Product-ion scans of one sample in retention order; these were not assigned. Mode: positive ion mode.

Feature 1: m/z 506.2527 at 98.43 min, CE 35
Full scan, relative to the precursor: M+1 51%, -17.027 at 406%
209.2289,6 | 231.2710,7 | 258.9553,12 | 279.3148,7 | 293.3025,7 | 313.2201,9 | 321.1954,6 | 375.7251,6 | 401.4738,11 | 406.4424,6 | 413.1075,6 | 417.4085,9 | 431.4176,11 | 443.1801,10 | 445.4760,13 | 446.4056,9 | 447.3412,22 | 460.4806,14 | 461.1773,17 | 462.5009,7 | 469.5046,16 | 470.5091,17 | 471.3857,6 | 474.6882,13 | 475.4290,23 | 487.3638,83 | 488.4077,82 | 489.2644,100

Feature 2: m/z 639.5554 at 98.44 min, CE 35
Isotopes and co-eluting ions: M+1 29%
188.9264,4 | 204.9970,6 | 219.1052,7 | 283.1719,5 | 311.3822,11 | 312.6812,5 | 369.3281,14 | 371.2395,13 | 373.1101,4 | 387.1852,37 | 389.3237,100 | 404.8041,5 | 406.8291,81 | 429.4323,5 | 565.2409,5 | 611.5016,19 | 620.4775,13 | 621.1339,15 | 621.7448,81

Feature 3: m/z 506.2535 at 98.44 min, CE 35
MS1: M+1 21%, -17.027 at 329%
277.0861,6 | 291.0208,6 | 323.0032,6 | 333.3003,7 | 375.1383,6 | 412.3867,6 | 415.9348,7 | 416.8404,5 | 419.4061,8 | 432.8338,7 | 436.0979,6 | 443.4312,7 | 445.8540,9 | 447.4366,10 | 448.5475,13 | 452.0325,12 | 459.3561,7 | 460.3540,14 | 461.4225,8 | 462.3126,6 | 464.4197,5 | 465.1588,8 | 469.6927,12 | 475.3226,9 | 487.5733,77 | 488.3879,73 | 489.1756,100 | 490.2432,5

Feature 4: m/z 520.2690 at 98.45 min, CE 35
293.0813,5 | 369.1429,8 | 489.1542,100 | 501.4605,5 | 502.4271,4

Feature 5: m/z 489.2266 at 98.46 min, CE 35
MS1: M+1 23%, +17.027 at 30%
143.0384,7 | 157.0952,7 | 173.0766,7 | 185.1190,16 | 191.0642,9 | 203.1567,13 | 207.1019,25 | 208.1636,11 | 209.1383,24 | 210.2486,9 | 229.0637,65 | 230.0320,18 | 231.2374,10 | 247.0498,26 | 248.1315,8 | 263.2487,8 | 265.2209,18 | 293.0894,93 | 294.1708,23 | 369.1800,49 | 370.2069,27 | 383.2284,100 | 384.3225,71 | 443.6906,7 | 444.4604,8 | 471.3288,52 | 472.3766,44 | 473.3583,7

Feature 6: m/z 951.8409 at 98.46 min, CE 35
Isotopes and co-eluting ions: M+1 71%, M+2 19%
431.1082,10 | 697.7559,31 | 701.5225,9 | 933.0013,4 | 935.3400,4 | 935.9587,100

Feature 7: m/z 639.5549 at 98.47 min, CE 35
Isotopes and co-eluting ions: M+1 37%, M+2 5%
205.0751,10 | 219.1251,7 | 245.2147,4 | 311.3172,6 | 369.3233,13 | 371.3412,20 | 387.2667,34 | 388.8278,28 | 389.4573,100 | 406.7690,74 | 429.9841,5 | 551.3037,4 | 565.6093,7 | 579.6823,5 | 581.5765,6 | 593.6099,7 | 611.1426,7 | 611.7596,17 | 620.9379,29 | 621.5978,82

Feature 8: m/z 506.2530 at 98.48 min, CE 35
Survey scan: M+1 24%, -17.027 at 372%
157.0821,4 | 223.0524,4 | 269.2965,5 | 285.2197,7 | 313.2518,4 | 327.0880,5 | 376.9992,9 | 392.4194,4 | 407.2749,9 | 417.3755,4 | 419.1572,7 | 445.1127,6 | 446.2365,7 | 447.4574,15 | 448.3967,15 | 449.9734,6 | 459.7539,15 | 461.7997,9 | 464.5470,4 | 474.2632,6 | 475.4795,13 | 487.3976,60 | 488.4269,100 | 489.2070,82 | 490.1848,5 | 497.3372,6

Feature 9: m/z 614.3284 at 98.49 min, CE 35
235.1585,6 | 264.9828,8 | 268.7478,5 | 296.2759,6 | 307.2375,6 | 311.2870,6 | 335.3849,5 | 401.7346,5 | 415.2666,25 | 425.1271,5 | 501.4319,6 | 509.3815,9 | 511.5178,8 | 513.4590,7 | 525.4153,9 | 553.3541,8 | 555.3596,10 | 564.4295,6 | 565.5768,18 | 567.6029,27 | 568.4968,17 | 571.2070,8 | 579.3056,7 | 583.5924,10 | 586.4777,6 | 595.4222,34 | 596.5708,41 | 597.4136,100

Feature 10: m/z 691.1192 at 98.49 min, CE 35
266.1337,7 | 322.6681,7 | 387.0975,5 | 436.2032,6 | 445.6998,7 | 483.5247,6 | 491.2092,4 | 505.3637,6 | 532.1398,8 | 549.2773,4 | 575.7379,5 | 577.8237,4 | 616.4380,10 | 626.2881,14 | 627.2053,4 | 630.4146,11 | 631.7951,10 | 641.6011,8 | 654.6956,13 | 655.4706,10 | 661.7109,4 | 672.9056,100 | 673.5743,64 | 674.9602,5

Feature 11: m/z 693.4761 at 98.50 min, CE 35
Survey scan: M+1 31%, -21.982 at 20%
331.3566,7 | 383.3035,13 | 429.4935,7 | 447.2946,14 | 449.2739,7 | 463.4571,9 | 465.0734,7 | 467.1964,9 | 479.7631,13 | 496.4169,9 | 518.8104,9 | 525.4377,14 | 535.4723,12 | 578.6881,11 | 603.6689,11 | 630.3428,7 | 632.2066,8 | 633.4896,14 | 635.6870,7 | 647.6181,7 | 649.7657,15 | 650.9666,17 | 657.6529,8 | 661.1856,14 | 662.6874,7 | 674.7004,100 | 675.5784,58 | 676.4922,14

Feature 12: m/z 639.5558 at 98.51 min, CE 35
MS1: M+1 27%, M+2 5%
200.9967,4 | 204.9907,4 | 218.9546,5 | 283.0829,5 | 341.2503,4 | 369.3201,14 | 371.2827,20 | 373.2912,4 | 387.3276,24 | 389.2666,100 | 406.3700,18 | 406.9860,37 | 429.9335,7 | 603.5013,9 | 611.6181,27 | 620.5392,18 | 621.5504,79

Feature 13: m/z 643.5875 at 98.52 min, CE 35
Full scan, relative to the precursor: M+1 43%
255.2544,10 | 282.3148,10 | 283.1985,13 | 284.1912,15 | 369.3475,9 | 371.2303,19 | 374.3811,11 | 390.2181,17 | 391.4146,23 | 392.2771,27 | 434.0061,14 | 455.2000,10 | 457.3438,10 | 482.4385,9 | 484.4080,19 | 545.1049,11 | 563.0255,12 | 567.6628,11 | 584.4692,10 | 585.6736,9 | 596.4440,13 | 597.4828,32 | 614.7133,15 | 624.6022,64 | 625.3702,100 | 626.2065,45 | 626.8649,17 | 634.2158,9

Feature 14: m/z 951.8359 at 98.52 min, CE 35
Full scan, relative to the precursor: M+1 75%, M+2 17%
431.2135,18 | 449.0162,6 | 683.3816,4 | 697.5621,35 | 698.7429,15 | 701.4673,8 | 935.8043,100 | 936.9023,45

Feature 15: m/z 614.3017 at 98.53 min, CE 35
225.2374,10 | 282.8607,12 | 283.8906,8 | 332.9513,8 | 356.2347,10 | 409.3787,7 | 415.4239,31 | 446.9154,8 | 510.8657,9 | 519.5809,7 | 521.4774,12 | 540.4561,7 | 553.5455,9 | 554.3270,7 | 555.1543,7 | 557.3681,11 | 564.6126,8 | 565.5247,9 | 567.6358,51 | 568.7247,34 | 569.6489,9 | 572.9162,8 | 579.2431,16 | 582.5250,16 | 583.7898,8 | 595.4330,75 | 596.5504,97 | 597.3499,100

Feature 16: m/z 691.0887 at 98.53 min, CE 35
200.9834,5 | 262.2069,5 | 265.2788,6 | 304.8934,6 | 404.3439,4 | 461.2236,6 | 490.3889,4 | 504.4734,5 | 519.4744,9 | 546.5409,6 | 550.1198,5 | 576.0357,6 | 581.5787,5 | 591.7225,5 | 629.3970,18 | 630.4363,7 | 633.3034,7 | 634.0182,5 | 641.2523,13 | 642.0652,7 | 645.2280,9 | 646.2762,5 | 647.5518,7 | 648.9923,7 | 654.7451,9 | 655.6030,10 | 672.6295,75 | 673.4549,100

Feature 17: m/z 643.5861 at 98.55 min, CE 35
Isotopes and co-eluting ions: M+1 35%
214.0314,5 | 282.3177,9 | 283.3299,6 | 355.2407,8 | 372.1286,7 | 374.4334,7 | 375.7970,7 | 389.7989,6 | 391.4172,8 | 392.2769,7 | 409.9691,6 | 412.8138,8 | 456.4980,5 | 484.5573,11 | 491.6740,6 | 555.4089,14 | 562.6285,7 | 567.3779,5 | 568.9062,6 | 583.4502,8 | 585.6468,8 | 596.8906,21 | 598.6653,7 | 600.8426,5 | 607.5137,7 | 611.5940,12 | 625.2468,100 | 626.4536,13

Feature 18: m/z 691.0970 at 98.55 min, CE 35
290.1174,5 | 303.0842,5 | 306.9586,5 | 352.1725,5 | 405.3980,6 | 475.3245,5 | 479.1102,5 | 527.1802,4 | 545.3702,8 | 559.2495,4 | 560.8346,5 | 592.4588,5 | 601.6735,6 | 603.6867,5 | 627.5935,5 | 631.7042,5 | 641.5934,7 | 645.0471,12 | 646.7204,4 | 655.3334,8 | 659.1516,11 | 663.7431,6 | 672.5279,56 | 673.4257,100 | 674.2842,5

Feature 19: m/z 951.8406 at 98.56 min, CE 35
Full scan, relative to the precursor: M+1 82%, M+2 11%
431.2116,6 | 447.3565,5 | 683.3986,5 | 697.5616,26 | 698.7222,10 | 701.3704,13 | 702.3261,5 | 935.8329,100 | 936.9529,33

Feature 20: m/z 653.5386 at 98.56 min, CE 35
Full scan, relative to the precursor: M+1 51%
265.3106,9 | 322.9649,9 | 383.3995,7 | 401.2897,5 | 403.2177,7 | 439.4316,9 | 443.3451,6 | 471.4300,6 | 591.6822,5 | 599.6885,4 | 607.5959,4 | 634.8199,16 | 635.5748,100 | 636.5566,5

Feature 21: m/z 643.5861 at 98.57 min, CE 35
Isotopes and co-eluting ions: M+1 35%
257.1109,5 | 301.1028,6 | 459.2631,10 | 583.1716,4 | 625.6865,7 | 626.6617,16 | 627.3680,100

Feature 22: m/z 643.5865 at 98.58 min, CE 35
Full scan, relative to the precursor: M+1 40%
186.9945,10 | 273.2344,10 | 283.3094,17 | 296.8952,14 | 370.7596,12 | 390.4517,9 | 392.3878,19 | 409.0270,19 | 415.6899,9 | 432.2920,9 | 455.2742,22 | 468.9407,13 | 482.6658,11 | 483.5358,10 | 515.6921,20 | 572.5545,9 | 581.5075,10 | 585.7675,27 | 592.5952,9 | 596.8923,26 | 597.6924,13 | 598.4757,14 | 607.5677,14 | 612.0878,16 | 614.7252,10 | 624.4019,32 | 625.4601,100 | 626.4567,22

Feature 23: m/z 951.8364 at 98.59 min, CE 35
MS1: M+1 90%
431.1091,12 | 433.3174,5 | 449.1791,6 | 682.9879,7 | 697.5525,24 | 698.6583,8 | 701.4948,13 | 933.5808,4 | 935.8438,100 | 936.9077,62

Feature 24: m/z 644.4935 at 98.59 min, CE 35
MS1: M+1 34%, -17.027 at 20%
256.9650,4 | 301.0669,7 | 309.1179,5 | 459.3470,9 | 625.5945,7 | 626.6312,14 | 627.4504,100

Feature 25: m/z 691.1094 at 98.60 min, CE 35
399.4656,11 | 415.3868,6 | 420.4263,7 | 434.3394,7 | 461.4982,10 | 463.2477,8 | 504.4647,13 | 532.5175,11 | 533.4637,7 | 586.1943,7 | 602.7787,8 | 626.4487,10 | 629.5920,19 | 630.7645,8 | 632.7628,7 | 633.6391,8 | 636.2621,7 | 637.4821,9 | 641.3774,15 | 641.9792,7 | 644.3569,9 | 647.6770,9 | 654.5671,18 | 655.5383,19 | 662.2871,8 | 672.7961,100 | 673.5627,66 | 676.2651,7

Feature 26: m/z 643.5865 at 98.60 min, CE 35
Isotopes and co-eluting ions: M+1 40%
301.3037,4 | 459.2708,8 | 583.3004,4 | 626.2137,8 | 627.3564,100

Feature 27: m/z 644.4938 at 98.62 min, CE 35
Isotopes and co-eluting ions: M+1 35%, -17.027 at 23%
301.2185,8 | 459.4686,6 | 625.6406,6 | 627.2325,100

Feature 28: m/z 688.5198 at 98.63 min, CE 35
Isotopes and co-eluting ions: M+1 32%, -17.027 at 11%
257.2381,4 | 301.0055,5 | 503.2919,13 | 561.4313,4 | 567.3458,9 | 625.5978,5 | 627.6065,6 | 669.6263,8 | 670.8671,28 | 671.4824,100

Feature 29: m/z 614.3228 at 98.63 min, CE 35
264.9921,5 | 282.3254,4 | 311.1635,9 | 315.1177,5 | 352.4326,4 | 371.1163,5 | 415.3378,25 | 417.4019,5 | 429.4429,5 | 455.4949,5 | 472.4893,5 | 509.4375,7 | 525.5203,10 | 539.3387,5 | 553.5816,13 | 560.8649,4 | 564.4749,8 | 567.6193,20 | 568.6993,7 | 569.7971,5 | 578.5339,13 | 581.6142,6 | 583.3901,8 | 587.0222,4 | 595.4487,30 | 596.5316,36 | 597.3134,100

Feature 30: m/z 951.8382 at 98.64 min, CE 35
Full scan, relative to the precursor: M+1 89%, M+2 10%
431.5128,5 | 697.5707,7 | 698.6102,26 | 699.7863,8 | 701.4339,4 | 702.4448,13 | 936.0883,5 | 936.9482,100 | 937.8713,57

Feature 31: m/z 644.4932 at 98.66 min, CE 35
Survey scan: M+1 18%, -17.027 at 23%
459.3224,8 | 583.4294,4 | 625.7228,8 | 627.3727,100

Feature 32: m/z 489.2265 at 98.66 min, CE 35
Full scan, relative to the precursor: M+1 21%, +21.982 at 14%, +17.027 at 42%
143.0968,7 | 172.9254,8 | 185.1560,12 | 203.0637,10 | 207.0863,16 | 209.1508,14 | 229.0933,45 | 247.1414,36 | 262.9710,6 | 265.1900,20 | 283.1464,7 | 292.1757,6 | 293.1082,66 | 347.1811,6 | 369.1812,42 | 383.2802,100 | 393.2270,7 | 401.2268,12 | 427.7731,7 | 431.3121,9 | 439.2208,6 | 443.3039,14 | 444.3333,7 | 445.4013,8 | 453.3283,10 | 460.3721,6 | 470.4373,45 | 471.4252,69

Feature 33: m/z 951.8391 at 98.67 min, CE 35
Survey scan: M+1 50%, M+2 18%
432.2054,7 | 451.3168,5 | 627.4995,5 | 653.7989,13 | 697.7173,9 | 698.6567,25 | 699.7061,8 | 701.6767,6 | 702.7311,12 | 906.8000,6 | 913.5026,5 | 934.9089,7 | 936.1600,21 | 936.9095,100 | 938.0550,44

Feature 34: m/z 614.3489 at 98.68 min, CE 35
221.1029,5 | 230.8575,6 | 270.9952,4 | 309.1735,9 | 331.2601,6 | 345.8975,4 | 353.0305,4 | 361.3075,4 | 365.1408,4 | 415.3056,15 | 509.4191,6 | 523.2211,4 | 526.6713,6 | 547.2513,7 | 564.5876,6 | 567.5453,22 | 577.7634,6 | 578.5619,7 | 579.4301,7 | 595.5657,31 | 596.5789,47 | 597.4548,100

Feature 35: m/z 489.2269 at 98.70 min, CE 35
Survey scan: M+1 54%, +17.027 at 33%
173.1480,11 | 207.1578,9 | 209.1060,15 | 228.8704,25 | 233.2448,11 | 246.9011,31 | 265.1278,33 | 283.1707,9 | 293.0402,39 | 321.0325,10 | 357.1602,9 | 369.2458,55 | 383.2795,100 | 394.8010,9 | 401.0584,31 | 407.8039,9 | 411.0231,9 | 415.4729,9 | 425.1308,10 | 429.3289,29 | 431.3885,12 | 442.9768,20 | 444.4469,10 | 453.4428,9 | 470.5550,58 | 471.4152,100 | 472.2213,12 | 473.3124,10

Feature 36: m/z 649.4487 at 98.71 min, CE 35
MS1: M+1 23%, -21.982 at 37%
275.1984,5 | 291.2353,6 | 349.1992,5 | 408.8570,5 | 445.2655,7 | 463.4061,6 | 480.0255,6 | 481.4691,15 | 491.4343,5 | 529.1994,4 | 533.2695,4 | 536.0724,17 | 537.3552,8 | 571.4904,5 | 581.8641,4 | 591.4612,5 | 592.4933,43 | 593.4442,27 | 602.9811,8 | 603.6163,7 | 605.6262,5 | 608.5759,4 | 612.5472,13 | 613.5352,8 | 620.9882,7 | 630.4467,47 | 631.4673,100 | 632.2990,6

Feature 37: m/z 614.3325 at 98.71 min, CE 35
220.9805,7 | 264.9450,8 | 288.7757,7 | 290.6886,6 | 308.7946,11 | 315.0437,6 | 347.1882,8 | 377.4100,5 | 415.3876,16 | 425.3427,7 | 437.3668,5 | 479.3233,4 | 484.7120,7 | 503.7093,5 | 519.4996,4 | 525.3643,4 | 546.4694,9 | 547.5419,8 | 549.3548,8 | 553.4539,13 | 554.2681,4 | 565.3986,5 | 567.5717,11 | 569.6161,5 | 570.4102,6 | 595.8569,42 | 596.7341,37 | 597.4482,100

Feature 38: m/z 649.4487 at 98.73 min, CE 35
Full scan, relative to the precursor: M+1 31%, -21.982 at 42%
393.2963,14 | 435.5306,9 | 451.4541,11 | 455.3891,9 | 475.6664,9 | 479.5317,12 | 481.4822,37 | 534.7914,13 | 537.2228,15 | 543.5778,13 | 544.5838,12 | 560.7566,9 | 561.6464,13 | 575.6182,9 | 589.2822,16 | 592.6514,43 | 593.5391,32 | 596.3719,10 | 603.0934,14 | 603.7180,13 | 605.1227,14 | 605.7598,13 | 612.6187,22 | 613.5004,21 | 616.8058,11 | 630.4795,42 | 631.4714,100 | 632.6988,13

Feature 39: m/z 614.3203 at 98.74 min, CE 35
282.3149,4 | 314.8460,4 | 347.0840,4 | 353.4036,4 | 361.3852,6 | 371.0685,7 | 415.1742,11 | 465.3802,5 | 467.2895,5 | 509.4286,4 | 512.3488,7 | 515.4911,5 | 539.0290,7 | 550.4902,6 | 553.5496,5 | 567.4919,10 | 568.4492,5 | 570.9593,4 | 578.9382,5 | 583.0475,8 | 595.4505,28 | 596.6872,68 | 597.4684,100

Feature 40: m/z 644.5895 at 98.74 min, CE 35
459.3292,8 | 627.2908,100

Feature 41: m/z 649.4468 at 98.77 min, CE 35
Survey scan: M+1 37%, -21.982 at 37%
291.3121,11 | 338.3315,16 | 389.0563,11 | 423.1852,11 | 481.4330,20 | 517.7278,11 | 518.5794,12 | 535.6495,20 | 536.5362,12 | 537.5248,19 | 545.8362,11 | 553.2748,10 | 561.6627,19 | 586.6776,12 | 587.4745,16 | 588.2830,20 | 589.7046,22 | 591.4961,36 | 592.5157,31 | 593.4451,41 | 603.6089,12 | 605.6593,14 | 608.0621,14 | 613.5080,21 | 617.5472,11 | 630.5772,77 | 631.5959,100 | 632.7386,17

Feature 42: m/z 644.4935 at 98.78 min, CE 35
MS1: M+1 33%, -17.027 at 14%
257.0252,5 | 301.0210,6 | 309.0819,4 | 459.2673,6 | 627.3326,100 | 628.4742,30

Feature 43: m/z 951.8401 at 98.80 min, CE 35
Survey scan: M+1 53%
431.4016,11 | 683.3718,5 | 697.6699,23 | 933.4554,8 | 934.3515,4 | 935.8389,100

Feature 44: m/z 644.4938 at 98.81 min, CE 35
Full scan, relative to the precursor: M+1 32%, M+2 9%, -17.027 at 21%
301.0287,4 | 459.2831,7 | 627.3602,100 | 628.3763,25

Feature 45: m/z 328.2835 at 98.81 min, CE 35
213.1523,5 | 214.2098,4 | 228.2376,4 | 249.2207,8 | 250.2809,10 | 282.2922,90 | 299.2869,4 | 310.3252,100

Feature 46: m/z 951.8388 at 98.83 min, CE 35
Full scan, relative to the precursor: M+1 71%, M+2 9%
431.1292,14 | 697.5431,35 | 701.5430,6 | 907.1750,4 | 933.1382,10 | 933.9272,6 | 935.2684,26 | 935.9670,100

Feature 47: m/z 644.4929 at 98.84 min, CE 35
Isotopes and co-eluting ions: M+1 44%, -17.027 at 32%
301.1039,5 | 459.2188,7 | 627.3633,100 | 628.3585,27

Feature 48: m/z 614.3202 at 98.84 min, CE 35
177.0833,4 | 221.0563,4 | 265.1774,10 | 283.0271,6 | 291.3279,5 | 309.0616,5 | 385.3779,7 | 415.2184,10 | 462.7332,5 | 511.3054,5 | 525.9346,5 | 541.6711,4 | 554.0339,4 | 555.7755,6 | 567.6348,18 | 568.6543,9 | 577.7636,6 | 578.6358,6 | 582.8531,5 | 583.5425,5 | 595.5865,34 | 596.8600,70 | 597.5174,100

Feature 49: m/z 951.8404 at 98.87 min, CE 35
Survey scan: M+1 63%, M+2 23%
431.1664,15 | 697.2481,7 | 697.8497,23 | 701.6396,11 | 745.1082,4 | 905.2438,5 | 933.5635,13 | 935.1376,12 | 936.0147,100

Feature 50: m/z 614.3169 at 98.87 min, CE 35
220.9134,5 | 288.7715,6 | 307.1876,5 | 315.0233,4 | 378.0344,5 | 411.2563,5 | 415.1378,14 | 451.4680,5 | 453.1094,5 | 478.9929,5 | 509.2676,7 | 525.5638,4 | 551.3627,5 | 564.9420,5 | 565.6082,5 | 567.4856,15 | 568.5876,7 | 579.3423,4 | 583.3997,9 | 595.5472,23 | 596.6928,51 | 597.5071,100

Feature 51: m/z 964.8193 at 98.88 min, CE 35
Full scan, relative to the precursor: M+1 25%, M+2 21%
373.2819,11 | 463.5464,11 | 575.3790,12 | 589.5378,10 | 635.1186,10 | 684.0810,11 | 694.1741,13 | 695.3943,10 | 697.5063,12 | 735.5347,12 | 748.7924,12 | 755.1123,9 | 760.0613,35 | 766.3387,9 | 789.9142,10 | 862.2487,9 | 872.3189,9 | 890.6345,11 | 892.7766,10 | 898.2055,16 | 918.8080,11 | 920.3524,21 | 921.5045,16 | 926.2021,9 | 945.9185,58 | 947.1262,100 | 947.8860,33 | 956.7382,18

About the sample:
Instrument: LTQ-FT (Thermo Fisher Scientific)
Sample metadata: blank injection
Title: LC-MS analysis of parsley
